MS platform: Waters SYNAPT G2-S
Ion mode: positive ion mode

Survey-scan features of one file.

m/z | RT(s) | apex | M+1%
230.142 | 553 | 2.5e2 | -
163.033 | 553 | 2.4e2 | -
236.161 | 553 | 5.1e2 | -
447.300 | 553 | 4.8e2 | -
225.040 | 553 | 4.5e2 | -
271.150 | 555 | 3.0e2 | -
315.085 | 555 | 4.3e2 | -
124.957 | 556 | 5.0e2 | -
413.272 | 556 | 4.5e2 | -
156.036 | 556 | 3.7e2 | -
133.057 | 556 | 2.8e2 | -
213.107 | 556 | 2.7e2 | -
221.069 | 557 | 2.9e2 | -
222.143 | 557 | 2.5e2 | -
262.111 | 557 | 3.6e2 | -
182.185 | 557 | 3.4e2 | -
195.907 | 557 | 3.3e2 | -
221.072 | 558 | 3.0e2 | -
310.195 | 558 | 2.8e2 | -
293.109 | 558 | 3.2e2 | -
177.122 | 558 | 2.9e2 | -
270.958 | 558 | 2.8e2 | -
197.123 | 558 | 2.5e2 | -
315.177 | 558 | 4.5e2 | -
158.089 | 558 | 3.2e2 | -
310.200 | 559 | 4.8e2 | -
269.099 | 559 | 3.1e2 | -
199.174 | 559 | 3.1e2 | -
415.238 | 559 | 2.6e2 | -
219.053 | 559 | 3.1e2 | -
137.958 | 559 | 2.6e2 | -
313.162 | 559 | 2.7e2 | -
156.883 | 559 | 2.4e2 | -
331.210 | 559 | 2.6e2 | -
156.884 | 560 | 3.2e2 | -
397.167 | 560 | 2.5e2 | -
184.879 | 560 | 3.7e2 | -
200.140 | 560 | 4.7e2 | -
257.132 | 560 | 4.3e2 | -
290.221 | 561 | 3.3e2 | -
